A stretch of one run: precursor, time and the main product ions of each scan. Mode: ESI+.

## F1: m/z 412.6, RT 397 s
Mass	Rel. Int.
317.4	428
317.5	319
331.5	301
335.4	351
345.5	309
349.5	386
359.5	465
363.5	428
363.5	315
377.5	802
377.5	847
380.5	386
395.5	769
395.6	687
412.6	592
412.6	337
412.7	999

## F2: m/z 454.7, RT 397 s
Mass	Rel. Int.
341.5	405
359.5	347
359.5	403
373.5	387
377.5	325
387.5	413
391.5	366
391.6	403
401.6	610
405.5	348
405.6	338
419.5	792
419.6	999
436.7	149
437.6	638
437.6	759
454.6	411
454.7	426
454.7	473

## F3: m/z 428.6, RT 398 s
Mass	Rel. Int.
289.4	280
303.4	280
317.4	368
317.5	265
331.4	119
335.4	575
349.5	370
353.5	307
363.5	539
363.5	253
367.5	457
377.5	404
377.5	376
381.5	472
395.5	999
395.6	590
413.6	614

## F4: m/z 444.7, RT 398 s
Mass	Rel. Int.
117.2	999
161.2	114
202.3	68
331.4	54
349.5	65
359.5	40
363.5	57
377.5	70
381.5	44
391.5	76
391.6	44
395.5	68
409.6	132
409.6	54
410.6	48
427.6	65
444.7	184

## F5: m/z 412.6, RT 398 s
Mass	Rel. Int.
317.4	458
317.5	392
331.4	356
331.5	451
335.4	407
345.5	363
349.5	530
359.5	478
363.5	386
377.5	801
377.5	999
380.5	386
395.5	813
395.6	800
412.6	652
412.6	404
412.7	919

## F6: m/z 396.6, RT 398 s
Mass	Rel. Int.
96.2	999
227.3	260
301.4	319
313.3	130
315.4	272
315.5	282
319.4	361
333.5	455
347.5	398
361.5	613
361.5	465
364.5	290
379.5	747
379.6	373
396.5	803
396.6	616
396.6	271

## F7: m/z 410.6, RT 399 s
Mass	Rel. Int.
227.3	219
287.4	204
297.4	208
315.4	322
329.5	328
333.5	247
343.5	211
347.5	563
361.5	273
375.5	758
378.5	204
392.6	213
393.5	214
393.5	999
410.6	365
410.6	694
410.7	246

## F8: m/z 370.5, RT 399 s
Mass	Rel. Int.
117.2	350
247.3	271
275.4	303
289.4	337
293.4	330
307.4	332
307.5	351
317.5	367
321.4	358
335.4	421
335.5	779
338.5	285
353.5	449
353.5	671
370.5	322
370.6	999

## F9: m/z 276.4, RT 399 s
Mass	Rel. Int.
69.1	36
107.2	177
116.2	25
139.2	29
153.2	83
167.2	999
171.3	21
172.3	22
208.3	31
227.3	237
241.3	159
276.4	34
276.5	63

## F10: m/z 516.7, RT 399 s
Mass	Rel. Int.
131.2	398
245.4	313
263.4	774
389.5	353
403.5	464
407.5	329
417.6	406
421.6	502
431.6	517
435.6	347
449.6	268
449.6	802
449.6	321
463.6	753
463.7	490
467.6	451
481.6	535
481.6	999
481.7	519
482.7	558
499.7	407
516.7	266
516.8	514
516.8	337

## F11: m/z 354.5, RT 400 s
Mass	Rel. Int.
88.1	236
95.2	232
231.3	122
277.4	136
304.5	217
305.4	142
308.5	843
319.5	142
322.4	150
336.6	215
337.5	234
337.5	168
354.5	189
354.5	999
354.6	561
354.6	156

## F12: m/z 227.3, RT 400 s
Mass	Rel. Int.
93.2	28
107.2	887
121.2	25
121.2	24
123.2	30
139.2	45
149.2	26
153.2	347
167.2	999
167.3	25
169.3	23
191.3	25
209.3	21

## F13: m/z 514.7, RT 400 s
Mass	Rel. Int.
373.5	324
401.5	524
401.6	319
419.5	455
429.6	337
433.6	393
433.6	338
447.6	614
447.6	450
448.6	358
461.6	477
461.6	706
465.6	459
465.6	331
479.6	910
479.7	999
479.7	201
480.6	559
480.7	288
497.7	519
497.7	443
498.7	230
498.7	244
514.7	232
514.7	263
514.8	318

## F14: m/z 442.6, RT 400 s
Mass	Rel. Int.
329.5	305
347.5	459
361.5	426
365.5	290
375.5	308
375.5	352
379.5	430
379.6	280
389.5	276
389.5	447
393.5	545
407.5	999
407.6	772
425.6	714
425.6	503
442.6	440
442.7	134

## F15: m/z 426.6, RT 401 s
Mass	Rel. Int.
127.2	133
199.2	231
217.3	148
271.4	262
303.4	262
331.4	507
343.3	201
345.5	347
349.5	331
359.5	406
363.5	492
373.5	360
377.5	504
391.5	999
391.6	518
394.5	428
408.6	268
409.6	894
409.6	360
426.6	633

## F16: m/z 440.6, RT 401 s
Mass	Rel. Int.
299.4	253
327.4	260
345.5	348
359.5	411
363.5	239
373.5	93
373.5	360
377.5	281
387.5	430
391.5	328
405.5	293
405.6	999
405.6	217
423.5	261
423.6	771
440.6	312
440.6	535
440.7	326
440.7	93

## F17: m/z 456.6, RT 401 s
Mass	Rel. Int.
315.4	269
333.5	207
343.5	372
361.5	449
375.5	394
379.5	320
389.5	376
393.5	290
403.5	424
403.6	345
407.5	110
407.5	436
421.6	999
421.6	471
422.6	244
439.6	704
456.6	295
456.7	138
456.7	183

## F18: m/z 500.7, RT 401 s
Mass	Rel. Int.
173.5	377
373.5	215
387.5	468
405.5	353
405.6	337
415.6	374
419.5	378
419.6	401
433.5	331
433.6	535
447.6	698
451.6	518
451.6	426
465.6	565
465.6	999
465.7	325
466.6	489
483.6	342
483.7	367
484.7	337
500.7	147

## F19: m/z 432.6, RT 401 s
Mass	Rel. Int.
259.4	166
277.4	208
291.4	176
305.4	160
319.4	330
337.5	402
347.5	232
351.5	210
355.5	158
365.4	90
365.5	452
369.5	219
379.5	385
383.5	260
397.5	667
415.6	204
432.6	198
432.7	496
432.7	999

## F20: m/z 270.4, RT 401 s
Mass	Rel. Int.
105.2	24
136.2	184
152.3	41
154.2	107
164.2	40
168.3	23
180.3	133
193.3	31
196.3	999
210.3	148
221.3	26
238.3	90
270.4	260
270.5	21

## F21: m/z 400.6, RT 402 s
Mass	Rel. Int.
247.3	334
261.4	277
275.4	282
279.4	308
289.4	508
293.4	301
307.4	494
321.5	441
325.5	415
335.4	633
339.5	475
349.5	427
353.5	590
367.5	269
367.5	999
385.5	553

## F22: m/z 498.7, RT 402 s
Mass	Rel. Int.
357.5	341
385.5	410
389.5	274
403.5	519
417.6	471
421.6	308
431.6	578
431.6	349
435.6	348
445.6	531
445.6	690
449.6	508
463.6	313
463.6	999
463.7	817
464.6	338
464.7	194
481.6	637
481.7	373
482.7	383
498.7	283
498.7	476
498.8	167

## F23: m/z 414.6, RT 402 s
Mass	Rel. Int.
289.4	163
303.4	452
307.4	307
321.4	365
321.5	482
331.4	344
335.4	302
335.5	477
349.4	352
349.5	522
353.5	370
363.5	636
367.5	419
381.5	628
381.5	999
399.5	370
399.6	545

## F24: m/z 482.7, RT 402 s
Mass	Rel. Int.
173.5	152
369.5	174
387.5	173
401.6	187
405.6	124
415.6	166
419.6	117
429.6	223
429.6	161
433.6	146
447.6	155
447.6	450
447.6	192
448.6	142
464.7	62
465.6	329
465.7	77
466.6	152
482.7	158
482.7	999
482.8	105

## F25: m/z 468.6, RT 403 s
Mass	Rel. Int.
327.4	46
373.5	72
387.5	61
391.5	43
401.5	74
401.6	49
405.6	64
415.6	62
415.6	73
419.6	68
433.6	155
433.6	120
434.6	42
451.6	123
451.6	55
452.6	45
468.7	999
468.7	36

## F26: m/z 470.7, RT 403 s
Mass	Rel. Int.
357.5	44
361.5	34
364.5	46
375.5	51
389.5	45
396.6	85
403.5	52
417.6	55
417.6	37
421.6	53
435.6	46
435.6	129
435.6	42
436.6	30
438.6	31
453.6	63
453.7	19
470.7	999
470.7	31

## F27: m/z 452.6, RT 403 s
Mass	Rel. Int.
127.2	165
329.5	275
357.5	424
371.5	397
375.5	388
385.5	371
389.5	434
399.5	387
403.5	459
417.6	888
417.6	401
421.6	391
434.6	354
435.6	999
435.6	284
452.6	364
452.6	903
452.7	554
452.7	357

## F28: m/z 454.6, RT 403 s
Mass	Rel. Int.
127.2	161
341.5	347
359.5	453
373.5	360
373.5	357
377.5	362
387.5	380
387.5	348
391.5	361
401.5	351
401.6	468
405.5	379
419.5	820
419.6	999
437.6	762
437.6	586
454.6	467
454.7	580

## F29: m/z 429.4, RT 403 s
Mass	Rel. Int.
83.1	155
127.2	412
129.2	73
139.2	56
161.2	57
173.5	59
199.2	999
200.2	57
217.3	552
235.3	90
243.2	84
263.3	132
285.2	76
303.3	61
333.5	65
345.3	622
346.3	68
348.5	55
362.5	59
363.3	265
376.5	58
394.5	144
395.5	57
411.4	191
412.6	77
429.4	178
429.6	103
429.7	158

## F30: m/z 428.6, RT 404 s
Mass	Rel. Int.
127.2	455
199.2	999
217.3	595
235.3	85
243.2	75
263.3	117
285.2	78
287.4	133
315.4	196
333.5	271
343.5	141
345.3	647
347.5	202
351.5	135
361.5	262
363.3	258
365.5	215
375.5	310
379.5	209
393.5	192
393.5	581
411.4	202
411.5	186
411.6	320
428.6	127
428.6	170
428.7	119
428.7	71

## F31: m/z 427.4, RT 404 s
Mass	Rel. Int.
83.1	118
127.2	395
129.2	73
139.2	72
199.2	999
205.2	69
217.3	454
229.3	69
235.3	80
241.2	80
263.3	169
271.4	76
283.2	70
289.4	72
331.4	106
343.3	625
344.3	68
349.5	95
361.3	253
391.5	80
392.5	118
392.6	97
409.4	149
409.6	69
410.6	137
427.4	166
427.6	102
427.6	87

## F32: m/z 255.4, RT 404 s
Mass	Rel. Int.
69.1	65
93.2	174
107.2	178
111.2	156
119.2	999
121.2	660
135.2	73
135.2	247
159.3	191
163.2	68
163.2	520
177.2	81
177.3	445
177.3	221
181.3	520
195.3	162
195.3	513
205.3	257
223.3	241
237.3	322

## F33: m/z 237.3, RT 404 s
Mass	Rel. Int.
55.1	87
105.2	190
111.2	221
119.2	999
121.2	194
131.2	198
135.2	233
146.8	78
149.2	214
159.3	181
163.2	544
177.2	220
177.3	615
177.3	217
205.3	300
219.3	187
237.3	366
237.4	222
237.4	362

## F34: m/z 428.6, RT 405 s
Mass	Rel. Int.
83.1	147
127.2	469
129.2	74
161.2	81
199.2	999
217.3	520
235.3	95
263.3	136
285.2	74
315.4	171
333.4	112
333.5	196
345.3	676
347.5	180
351.5	118
361.5	186
363.3	325
365.5	140
365.5	145
375.5	209
379.5	167
393.5	172
393.5	461
411.4	186
411.5	146
411.6	245
428.6	114
428.7	99

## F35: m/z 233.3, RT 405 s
Mass	Rel. Int.
67.0	12
77.0	12
87.1	196
131.2	36
145.2	40
145.2	42
147.2	608
159.2	30
159.3	33
161.2	72
173.3	63
173.5	31
187.3	40
201.3	26
201.3	31
233.3	999
233.3	58
233.4	36
233.4	38

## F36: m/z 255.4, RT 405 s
Mass	Rel. Int.
107.2	238
111.2	262
119.2	999
121.2	882
135.2	128
135.2	362
149.2	292
163.2	794
177.3	728
177.3	237
181.3	687
195.3	282
195.3	915
205.3	329
209.3	223
223.3	111
223.3	475
237.3	481

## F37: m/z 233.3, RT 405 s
Mass	Rel. Int.
55.1	19
61.9	16
87.1	169
105.2	35
108.1	18
121.9	17
131.2	45
145.2	56
147.2	35
147.2	627
152.1	17
157.2	17
159.2	50
159.3	35
161.2	69
173.2	41
173.3	80
173.5	61
187.3	42
198.0	19
201.3	27
201.3	49
215.3	38
233.3	999
233.3	93

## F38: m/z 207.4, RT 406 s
Mass	Rel. Int.
55.1	257
57.1	497
73.1	26
83.2	67
85.0	34
89.1	999
101.2	83
107.2	25
130.2	32
133.2	131
145.3	35
149.2	57
151.2	108

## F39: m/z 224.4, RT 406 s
Mass	Rel. Int.
55.1	179
57.1	304
63.1	24
79.1	23
83.2	56
89.1	999
93.2	55
101.2	133
107.2	33
114.1	66
121.2	24
133.2	256
142.1	35
145.3	118
151.2	380
165.2	38
207.4	393
224.4	98

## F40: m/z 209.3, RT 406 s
Mass	Rel. Int.
55.1	150
57.1	264
85.0	350
86.0	51
89.1	294
91.2	178
93.2	191
103.1	85
107.2	198
109.2	164
121.2	214
126.1	56
131.2	174
135.2	150
144.1	37
145.2	302
146.8	35
146.9	34
149.2	722
163.3	470
177.2	51
191.3	382
209.3	999
209.4	558

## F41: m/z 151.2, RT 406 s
Mass	Rel. Int.
55.1	70
67.1	299
79.1	37
81.2	100
89.1	718
93.2	97
95.1	51
95.2	458
98.6	42
105.2	56
123.2	999
130.2	25
141.2	267
151.2	254
151.2	25
151.3	29

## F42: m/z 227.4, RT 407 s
Mass	Rel. Int.
55.1	24
81.1	25
93.2	100
107.2	161
109.2	108
119.2	100
121.2	237
131.2	105
135.2	34
145.2	310
149.2	294
163.3	367
167.3	114
181.3	112
185.3	257
191.3	511
209.3	999
213.3	178
227.4	142

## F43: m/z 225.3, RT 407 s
Mass	Rel. Int.
55.1	342
57.1	316
85.0	142
89.1	999
90.2	395
95.1	355
99.1	442
114.1	121
118.1	121
123.2	155
123.2	307
147.2	352
149.2	456
151.2	146
151.2	334
165.2	373
165.3	555
193.2	139
207.3	378
208.4	507
225.3	477
225.4	415

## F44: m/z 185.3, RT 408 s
Mass	Rel. Int.
55.1	184
67.1	22
79.1	92
83.1	67
85.0	37
93.2	21
97.2	999
107.2	28
111.2	371
125.2	936
143.2	152
149.2	26
153.2	329
157.2	33
167.3	29

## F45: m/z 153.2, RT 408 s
Mass	Rel. Int.
55.1	451
55.1	43
69.1	38
79.1	254
81.2	40
83.1	71
89.1	24
93.2	65
95.1	58
97.2	614
107.2	39
111.2	38
111.2	30
125.2	999
125.2	94
143.2	267
153.2	188
153.2	154

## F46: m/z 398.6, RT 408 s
Mass	Rel. Int.
133.2	580
305.4	541
305.4	430
319.4	463
319.5	417
323.4	497
333.4	440
333.5	475
337.5	585
337.5	428
347.5	566
351.5	696
365.5	970
365.5	999
383.5	919
383.5	557

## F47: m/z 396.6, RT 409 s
Mass	Rel. Int.
273.4	328
287.4	320
301.4	508
315.4	304
319.4	382
329.4	314
333.5	551
343.5	285
347.5	416
361.5	660
361.5	699
364.5	428
378.5	364
379.5	999
379.6	614
396.6	851

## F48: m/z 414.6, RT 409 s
Mass	Rel. Int.
231.3	239
273.4	286
287.4	250
291.4	257
301.4	335
319.4	504
333.5	382
337.5	408
347.5	439
351.5	480
361.5	369
365.5	571
379.5	999
379.6	513
397.5	723
414.6	334
414.7	236
414.7	122

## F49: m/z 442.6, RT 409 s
Mass	Rel. Int.
301.4	324
329.5	343
347.5	450
361.5	436
361.5	329
375.5	384
375.5	414
379.5	447
389.5	366
389.5	494
393.5	501
407.5	999
407.6	864
425.6	796
425.6	605
442.6	391
442.7	185

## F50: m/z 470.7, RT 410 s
Mass	Rel. Int.
329.5	256
357.5	375
375.5	359
389.5	317
393.5	274
403.5	495
407.6	297
417.6	568
417.6	286
421.6	454
435.6	379
435.6	999
435.6	350
436.6	242
453.6	281
453.6	606
453.7	147
470.7	375
470.7	156

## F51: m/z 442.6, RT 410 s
Mass	Rel. Int.
329.5	354
347.5	347
347.5	391
361.5	340
361.5	446
375.5	331
375.5	398
379.5	394
389.5	510
393.5	447
393.5	400
407.5	892
407.6	999
425.6	622
425.6	609
442.6	330
442.7	223

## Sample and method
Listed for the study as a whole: Synechococcus, environmental samples
MS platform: Orbitrap ID-X
Method: Orbitrap ID-X, positive mode, MS2
Extract: PPL solid-phase extraction
Project: DOM Interlab-LCMS 2021 - lab13
Tags: DOM, Interlab study
